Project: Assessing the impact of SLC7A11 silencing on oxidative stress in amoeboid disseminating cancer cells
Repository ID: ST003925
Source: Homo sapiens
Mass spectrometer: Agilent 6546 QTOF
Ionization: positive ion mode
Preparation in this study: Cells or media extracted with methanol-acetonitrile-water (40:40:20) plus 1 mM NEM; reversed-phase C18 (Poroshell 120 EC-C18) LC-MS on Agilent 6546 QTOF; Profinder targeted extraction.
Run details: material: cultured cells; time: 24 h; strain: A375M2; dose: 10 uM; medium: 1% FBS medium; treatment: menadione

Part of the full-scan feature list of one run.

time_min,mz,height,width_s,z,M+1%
2.60,116.940,3.2e4,52,-,-
2.60,202.923,1.5e4,50,-,-
2.60,200.928,6.2e3,37,-,-
2.60,818.697,5.5e3,37,-,-
2.62,218.938,1.2e4,48,-,-
2.62,444.798,7.6e3,38,-,-
2.62,450.806,6.2e3,7,-,-
2.63,428.827,3.6e4,39,-,-
2.63,236.899,2.2e4,27,-,-
2.63,610.805,1.5e4,40,-,-
2.63,230.889,1.4e4,46,-,-
2.63,418.877,1.1e4,40,-,-
2.63,626.770,7.6e3,26,-,-
2.63,632.787,7.6e3,24,-,-
2.63,590.802,6.3e3,39,-,-
2.63,440.860,5.8e3,19,-,-
2.63,242.915,5.8e3,23,-,-
2.65,218.888,7.4e3,21,-,-
2.67,450.811,5.5e3,21,-,-
2.68,118.946,6.8e3,15,-,-
2.68,206.928,5.5e3,12,-,-
2.70,109.942,1.0e4,7,-,-
2.70,418.866,9.7e3,13,1,25
2.70,197.923,9.7e3,6,-,-
2.70,218.910,5.9e3,39,-,-
2.70,376.914,5.6e3,18,-,-
2.72,282.891,1.2e4,15,-,-
2.72,316.879,7.0e3,12,-,-
2.72,404.860,6.1e3,9,-,-
2.72,217.913,5.8e3,12,-,-
2.72,305.894,5.7e3,10,-,-
2.72,415.845,5.5e3,11,-,-
2.73,396.884,2.5e4,11,1,18
2.73,120.953,2.1e4,13,-,-
2.73,356.891,1.8e4,9,1,18
2.73,180.938,1.5e4,13,-,-
2.73,150.941,8.2e3,9,-,-
2.73,338.882,7.8e3,13,-,-
2.73,596.802,7.6e3,12,-,-
2.73,770.769,6.3e3,8,1,44
2.73,208.908,6.3e3,12,-,-
2.73,748.796,6.0e3,7,1,35
2.75,398.869,1.8e4,12,-,-
2.75,572.836,1.7e4,9,1,44
2.75,378.862,1.1e4,14,1,37
2.75,104.940,1.1e4,11,-,-
2.75,298.903,9.8e3,11,2,33
2.75,289.898,5.5e3,12,-,-
2.77,189.934,2.0e4,11,2,32
2.77,594.805,1.4e4,9,-,-
2.77,385.886,5.9e3,7,2,53
2.77,420.838,5.6e3,7,-,-
2.77,286.921,5.5e3,11,-,-
2.78,616.785,6.1e3,12,-,-
2.78,258.916,5.8e3,12,-,-
2.78,495.836,5.5e3,10,-,-
2.80,297.905,2.0e4,10,-,-
2.80,162.919,1.1e4,12,-,-
2.80,221.955,1.1e4,13,-,-
2.80,418.842,1.0e4,5,2,38
2.80,190.933,9.1e3,10,-,-
2.80,102.950,8.3e3,11,-,-
2.80,149.951,5.9e3,11,-,-
2.82,397.872,2.0e4,11,-,-
2.82,464.846,1.0e4,11,-,-
2.82,216.949,9.7e3,13,-,-
2.82,407.856,8.9e3,11,2,72
2.82,244.910,7.3e3,7,2,50
2.82,397.371,7.0e3,9,-,-
2.82,136.061,7.0e3,27,-,-
2.82,300.875,6.8e3,11,-,-
2.82,595.805,6.6e3,10,-,-
2.82,420.842,6.5e3,11,-,-
2.82,162.925,6.2e3,9,-,-
2.83,100.963,3.1e4,13,-,-
2.83,308.890,2.3e4,9,2,58
2.83,111.459,1.6e4,9,-,-
2.83,210.923,1.6e4,9,-,-
2.83,309.889,1.4e4,10,2,58
2.83,241.963,1.2e4,12,-,-
2.83,115.956,9.5e3,10,-,-
2.83,244.411,8.8e3,5,-,-
2.83,143.969,8.5e3,9,-,-
2.83,124.961,8.4e3,10,-,-
2.83,408.854,8.2e3,11,2,43
2.83,419.841,8.1e3,9,2,52
2.83,150.918,8.0e3,7,-,-
2.83,142.922,7.0e3,9,-,-
2.83,299.885,6.5e3,9,-,-
2.83,118.974,6.1e3,11,-,-
2.83,300.884,5.5e3,8,-,-
2.83,190.898,5.5e3,12,-,-
2.85,200.937,3.4e4,13,-,-
2.85,209.924,2.9e4,10,2,45
2.85,200.919,2.1e4,11,-,-
2.85,220.909,2.0e4,8,-,-
2.85,130.948,1.8e4,12,-,-
2.85,101.953,1.6e4,11,-,-
2.85,111.957,1.6e4,12,-,-
2.85,144.945,1.3e4,9,-,-
